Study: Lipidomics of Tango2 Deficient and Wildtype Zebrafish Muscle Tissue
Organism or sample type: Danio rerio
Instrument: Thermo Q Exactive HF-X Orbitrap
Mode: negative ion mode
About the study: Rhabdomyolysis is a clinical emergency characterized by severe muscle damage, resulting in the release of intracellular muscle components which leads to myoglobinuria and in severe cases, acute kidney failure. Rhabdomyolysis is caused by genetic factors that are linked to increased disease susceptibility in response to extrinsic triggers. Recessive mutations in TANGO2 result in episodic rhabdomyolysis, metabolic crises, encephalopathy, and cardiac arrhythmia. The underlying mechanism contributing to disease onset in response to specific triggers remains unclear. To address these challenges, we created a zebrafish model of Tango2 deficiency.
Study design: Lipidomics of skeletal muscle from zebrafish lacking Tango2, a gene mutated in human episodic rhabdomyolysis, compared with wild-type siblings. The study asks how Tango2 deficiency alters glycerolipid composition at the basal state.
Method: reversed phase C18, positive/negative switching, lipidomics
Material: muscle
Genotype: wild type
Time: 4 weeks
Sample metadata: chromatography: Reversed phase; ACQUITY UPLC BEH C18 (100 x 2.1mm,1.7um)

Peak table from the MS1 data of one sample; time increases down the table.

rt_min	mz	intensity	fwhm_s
12.09	840.6947	3.8e5	18
12.09	808.5149	3.1e5	37
12.09	599.0505	2.7e5	15
12.09	204.9892	2.6e5	11
12.11	840.6152	2.6e6	7
12.11	849.6515	2.4e6	10
12.11	654.5633	1.2e6	5
12.11	971.6551	1.0e6	7
12.11	930.6737	9.5e5	13
12.11	879.5919	9.1e5	13
12.11	689.6843	7.9e5	9
12.11	579.0532	6.8e5	14
12.11	729.6184	6.8e5	48
12.11	690.6867	5.7e5	5
12.11	367.0352	4.1e5	7
12.11	474.2872	4.0e5	53
12.11	415.0185	3.8e5	12
12.13	1644.3437	2.9e6	5
12.13	823.6743	2.5e6	8
12.13	622.5794	1.9e6	8
12.13	218.8703	1.8e6	13
12.13	1031.7344	1.6e6	5
12.13	1030.7320	1.4e6	6
12.13	642.5618	1.3e6	5
12.13	719.6943	9.3e5	6
12.13	717.6020	3.7e5	5
12.13	405.0161	3.5e5	32
12.13	896.6792	3.1e5	12
12.15	1619.3296	2.0e6	5
12.15	878.6652	1.2e6	9
12.15	847.5687	8.7e5	6
12.15	851.5656	6.2e5	8
12.15	341.0035	3.6e5	93
12.15	886.7037	3.5e5	8
12.15	1365.9819	3.4e5	53
12.15	691.6986	2.9e5	6
12.15	897.5642	2.9e5	6
12.15	379.0003	2.5e5	8
12.18	899.6488	2.5e6	6
12.18	364.3593	1.8e6	6
12.18	680.6214	1.3e6	9
12.18	837.6299	1.1e6	13
12.18	1018.5958	9.4e5	8
12.18	1632.3201	8.3e5	5
12.18	946.6428	5.8e5	5
12.18	707.5971	4.2e5	8
12.18	491.4843	3.0e5	20
12.18	812.5466	2.8e5	14
12.20	717.4348	3.0e6	5
12.20	788.5487	1.8e6	103
12.20	680.5781	1.8e6	6
12.20	655.5650	1.3e6	9
12.20	1310.1267	9.4e5	8
12.20	782.6076	8.3e5	12
12.20	1585.2692	4.8e5	5
12.22	936.6753	1.3e6	8
12.22	493.5003	1.1e6	25
12.22	775.7574	8.3e5	6
12.22	840.5766	7.3e5	7
12.22	822.6003	7.1e5	5
12.22	849.6912	4.9e5	5
12.22	800.5477	3.3e5	16
12.22	830.5519	3.0e5	5
12.24	746.5731	2.1e6	7
12.24	825.6242	1.1e6	8
12.24	806.6109	8.9e5	8
12.24	964.7029	7.8e5	11
12.24	807.6123	7.7e5	5
12.24	949.5965	6.5e5	7
12.24	922.6635	4.9e5	7
12.24	751.6125	3.7e5	17
12.24	846.0838	3.0e5	13
12.26	654.6051	2.3e6	13
12.26	1145.8097	1.1e6	9
12.26	895.6927	1.1e6	7
12.26	716.6217	9.0e5	7
12.26	670.6165	6.9e5	7
12.26	890.6450	4.1e5	13
12.26	794.0760	3.2e5	27
12.26	810.5680	2.8e5	7
12.26	760.5188	2.4e5	23
12.29	870.7109	2.7e6	8
12.29	838.6822	2.1e6	13
12.29	692.5786	1.4e6	7
12.29	840.6508	1.2e6	8
12.29	835.6758	1.1e6	8
12.29	781.4662	5.6e5	5
12.29	768.5953	5.6e5	13
12.29	923.5825	5.0e5	5
12.29	719.5904	4.8e5	8
12.29	885.6924	3.6e5	11
12.29	390.3751	3.5e5	11
12.29	508.5191	3.3e5	17
12.29	487.0206	2.3e5	9
12.29	259.0003	2.1e5	9
12.31	906.6830	1.1e6	9
12.31	679.6103	1.1e6	13
12.31	633.6022	8.3e5	5
12.31	916.7140	6.9e5	12
12.31	218.8652	6.1e5	11
12.31	808.3888	6.1e5	4
12.31	806.3914	5.5e5	5
12.31	903.7203	4.4e5	9
12.31	1000.7430	4.0e5	7
12.31	763.5148	2.1e5	7
12.33	814.6370	1.3e6	11
12.33	836.6693	1.3e6	5
12.33	773.7417	7.1e5	12
12.33	293.1796	7.1e5	36
12.33	927.6910	6.0e5	8
12.33	837.0925	3.1e5	32
12.33	843.7014	2.9e5	9
12.35	875.6605	2.4e6	12
12.35	676.5905	2.1e6	7
12.35	990.7177	1.8e6	7
12.35	630.5866	1.7e6	7
12.35	788.6195	1.5e6	7
12.35	765.6285	1.1e6	8
12.35	791.7529	7.5e5	8
12.35	988.7057	7.0e5	5
12.35	507.5158	6.6e5	19
12.35	423.4217	4.0e5	5
12.35	958.6801	3.2e5	8
12.35	733.7093	3.2e5	17
12.35	584.2645	2.9e5	7
12.35	796.0853	2.6e5	11
12.35	610.5629	2.5e5	22
12.37	907.6861	2.8e6	7
12.37	710.6324	2.0e6	7
12.37	731.4503	1.8e6	7
12.37	958.7277	1.8e6	5
12.37	669.5823	1.2e6	8
12.37	1016.7363	1.1e6	7
12.37	893.6098	1.0e6	12
12.37	364.3595	1.0e6	8
12.37	700.6043	8.2e5	8
12.37	666.5625	6.9e5	5
12.37	1004.7288	6.8e5	9
12.37	897.6049	5.6e5	12
12.37	866.6696	5.3e5	8
12.37	701.5134	5.2e5	37
12.37	933.5808	4.7e5	13
12.37	815.7911	3.1e5	24
12.37	690.6433	2.9e5	9
12.37	1566.9700	2.3e5	21
12.39	817.6838	1.2e6	8
12.39	877.7078	1.2e6	13
12.39	630.5599	7.5e5	7
12.39	926.6893	7.2e5	11
12.39	591.5861	7.1e5	7
12.39	902.6752	6.4e5	13
12.39	719.4510	5.5e5	5
12.39	627.5624	5.0e5	8
12.39	857.6391	5.0e5	7
12.39	774.7463	2.8e5	19
12.39	297.2439	2.4e5	12
12.39	332.9974	2.1e5	8
12.39	397.2271	1.8e5	8
12.42	678.6062	2.4e6	13
12.42	632.6007	2.1e6	13
12.42	824.6214	2.0e6	11
12.42	962.6907	1.3e6	8
12.42	694.6379	1.2e6	11
12.42	668.5788	5.8e5	13
12.42	823.6893	4.8e5	9
12.42	865.5798	2.8e5	12
12.42	373.0099	2.6e5	114
12.42	363.0070	2.1e5	9
12.44	638.6149	3.0e6	7
12.44	684.6174	1.6e6	7
12.44	859.6723	1.6e6	5
12.44	862.6131	1.0e6	15
12.44	704.5953	9.8e5	5
12.44	787.7576	8.9e5	7
12.44	620.6007	7.8e5	16
12.44	674.5879	7.8e5	8
12.44	1032.6146	6.5e5	9
12.44	730.6187	6.3e5	21
12.44	789.7731	6.3e5	7
12.44	959.6567	5.8e5	8
12.44	810.6885	5.2e5	5
12.44	706.5989	4.2e5	5
12.44	819.7853	4.1e5	5
12.44	831.7858	3.3e5	12
12.44	300.9911	2.3e5	12
12.44	511.0387	1.9e5	11
12.44	297.0159	1.8e5	8
12.46	835.6490	2.1e6	7
12.46	1011.8751	2.1e6	8
12.46	831.6233	9.7e5	5
12.46	897.6946	7.8e5	7
12.46	820.6465	6.5e5	8
12.46	991.9051	6.4e5	8
12.46	1028.8679	6.2e5	19
12.46	851.6425	6.0e5	12
12.46	662.6112	5.9e5	9
12.46	861.5819	5.7e5	8
12.48	1001.8453	5.7e5	7
12.48	854.7143	4.8e5	9
12.48	1026.7587	4.8e5	5
12.48	471.0250	3.4e5	62
12.51	786.6043	1.1e6	10
12.51	948.6838	1.1e6	9
12.51	822.6879	8.6e5	13
12.51	784.6705	8.4e5	5
12.51	868.6919	7.0e5	11
12.51	760.5889	3.6e5	12
12.51	206.9727	1.6e5	9
12.53	636.5964	1.2e6	7
12.53	1066.7525	1.2e6	11
12.53	958.7057	1.1e6	8
12.53	724.6491	1.0e6	8
12.53	830.5958	7.9e5	12
12.53	1002.7562	4.7e5	19
12.53	718.5400	3.9e5	29
12.53	1006.7299	3.7e5	11
12.53	767.5460	3.2e5	14
12.53	803.5691	2.8e5	26
12.53	581.5289	2.7e5	7
12.53	367.0003	2.2e5	11
12.55	904.6596	2.7e6	7
12.55	678.6427	2.3e6	8
12.55	931.6800	2.3e6	7
12.55	747.7264	1.9e6	7
12.55	982.6746	1.2e6	7
12.55	966.7036	7.7e5	5
12.55	714.6218	7.7e5	8
12.55	831.7034	6.8e5	7
12.55	756.3754	3.3e5	9
12.55	856.5185	2.9e5	11
12.55	257.0033	2.1e5	20
12.55	304.9844	1.7e5	11
12.57	654.6063	3.0e6	8
12.57	932.6881	2.8e6	12
12.57	814.6805	2.6e6	12
12.57	608.6005	2.2e6	8
12.57	832.6476	2.1e6	7
12.57	730.5786	1.3e6	8
12.57	884.7257	1.1e6	7
12.57	1101.6222	8.0e5	6
12.57	644.5765	6.9e5	5
12.57	782.3927	6.7e5	7
12.57	972.6493	3.7e5	6
12.57	758.3726	3.7e5	8
12.57	906.1910	3.3e5	39
12.57	248.9958	3.1e5	200
12.57	405.0161	2.9e5	59
12.57	361.0094	2.9e5	14
12.57	419.0326	2.1e5	11
12.60	1032.7443	9.8e5	5
12.60	920.6935	7.0e5	7
12.60	1438.8955	4.3e5	30
12.60	998.7572	3.6e5	6
12.60	861.0553	2.5e5	10
12.60	281.2488	2.3e5	6
12.60	483.0083	2.2e5	14
12.62	758.6074	1.9e6	10
12.62	698.6319	1.8e6	9
12.62	878.6412	1.6e6	7
12.62	688.6037	9.5e5	7
12.62	956.6619	8.9e5	10
12.62	845.8006	4.3e5	16
12.62	703.6996	3.7e5	7
12.62	1732.3574	3.4e5	12
12.62	747.4973	2.7e5	34
12.62	541.0296	1.7e5	12
12.64	972.7417	2.1e6	7
12.64	880.6841	2.0e6	8
12.64	921.7021	1.9e6	7
12.64	898.7004	1.6e6	5
12.64	690.6061	1.4e6	7
12.64	907.6230	9.6e5	5
12.64	1018.7458	7.9e5	5
12.64	953.6985	7.9e5	7
12.66	966.7208	1.7e6	7
12.66	875.6790	9.1e5	5
12.66	644.6013	7.6e5	7
12.66	903.7031	6.4e5	5
12.66	1007.7391	6.4e5	8
12.66	848.6981	6.0e5	8
12.66	864.5415	4.2e5	26
12.66	851.1077	2.8e5	14
12.66	420.9911	2.7e5	38
12.69	650.6113	5.6e5	13
12.69	852.5752	3.9e5	23
12.69	861.6062	2.7e5	13
12.69	878.5989	2.6e5	14
12.69	242.9872	2.5e5	13
12.69	736.5887	2.4e5	34
12.69	276.9908	2.3e5	12
12.69	465.0176	2.2e5	26
12.69	254.9867	2.1e5	20
12.71	771.4819	2.9e6	7
12.71	709.6125	1.9e6	8
12.71	390.3751	1.9e6	7
12.71	731.7307	1.1e6	7
12.71	761.7416	9.1e5	8
12.71	598.5959	7.3e5	5
12.71	760.6134	6.6e5	7
12.71	916.5737	6.3e5	5
12.71	741.5389	5.8e5	5
12.71	806.5972	5.7e5	9
12.71	809.4572	5.2e5	8
12.71	1437.8922	5.2e5	27
12.71	807.4585	4.8e5	5
12.71	787.5434	4.5e5	9
12.71	781.5103	4.3e5	5
12.71	381.0158	2.6e5	41
12.71	377.0048	2.5e5	9
12.71	379.0006	2.4e5	19
12.71	322.9935	2.1e5	24
12.71	455.0132	2.0e5	28
12.71	449.0227	1.7e5	16
12.73	927.6827	2.0e6	8
12.73	875.5974	1.5e6	8
12.73	218.8679	1.3e6	13
12.73	708.6536	1.2e6	8
12.73	1675.3895	8.3e5	4
12.73	973.6715	6.9e5	7
12.73	1046.6292	6.2e5	7
12.73	521.5312	6.0e5	22
12.73	879.5956	5.0e5	12
12.73	915.5700	4.7e5	5
12.73	744.5942	3.6e5	11
12.73	846.0843	3.1e5	16
12.73	793.0675	3.0e5	13
12.73	345.0152	2.4e5	14
12.73	351.0069	2.3e5	13
12.73	232.9316	2.2e5	12
12.75	672.6315	1.2e6	7
12.75	718.6410	1.0e6	5
12.75	817.8045	8.8e5	7
12.75	992.7362	6.6e5	5
12.75	925.5995	4.2e5	5
12.75	680.0293	2.6e5	38
12.75	519.0259	2.1e5	23
12.75	358.9944	2.0e5	19
12.75	353.0037	1.9e5	35
12.75	296.9967	1.9e5	67
12.75	298.9938	1.8e5	22
12.78	882.7064	2.8e6	7
12.78	364.3594	9.7e5	7
12.78	765.5249	5.7e5	8
12.78	353.2009	3.4e5	28
12.78	228.9895	3.1e5	35
12.78	784.5164	2.7e5	12
12.78	356.9976	2.2e5	20
12.78	339.0070	1.8e5	7
12.80	745.4661	2.4e6	7
12.80	863.5100	9.4e5	19
12.80	774.6053	5.1e5	5
12.80	728.6386	4.5e5	17
12.80	839.0905	3.3e5	70
12.82	928.7036	2.4e6	7
12.82	682.6375	1.8e6	13
12.82	692.6588	1.4e6	7
12.82	535.5472	1.3e6	19
12.82	868.6817	1.2e6	8
12.82	738.6647	6.1e5	5
12.82	770.6102	3.8e5	15
12.82	460.1558	1.8e5	23
12.84	962.7003	2.8e6	5
12.84	970.6726	4.6e5	7
12.84	815.7909	4.5e5	20
12.84	951.6150	4.4e5	7
12.84	494.1066	4.4e5	57
12.84	1004.7707	3.8e5	16
12.84	344.9964	2.7e5	39
12.84	266.1514	2.7e5	105
12.84	511.0384	2.2e5	12
12.84	397.2270	2.1e5	22
12.84	341.1092	1.7e5	16
12.87	878.6724	1.1e6	7
12.87	972.7212	6.6e5	5
12.87	793.6600	6.2e5	7
12.87	1461.8910	3.0e5	19
12.89	842.6663	1.7e6	8
12.89	816.6513	8.0e5	7
12.89	887.7074	6.8e5	14
12.89	892.6606	4.8e5	8
12.89	833.8001	3.8e5	8
12.89	919.1684	2.6e5	5
12.89	361.0093	2.2e5	12
12.89	375.0065	1.8e5	19
12.89	465.7874	1.8e5	16
12.89	269.0025	1.8e5	15
12.91	1439.9059	2.3e6	23
12.91	694.6374	1.6e6	5
12.91	648.6328	1.5e6	7
12.91	908.6986	1.4e6	11
12.91	899.7285	1.1e6	11
12.91	839.7036	8.2e5	13
12.91	919.7324	4.4e5	11
12.91	824.5474	4.3e5	14
12.91	866.7140	4.1e5	12
12.91	867.7159	3.8e5	9
12.91	768.5571	3.6e5	12
12.91	935.7205	3.3e5	12
12.91	684.6077	2.9e5	5
12.93	801.6884	2.1e6	7
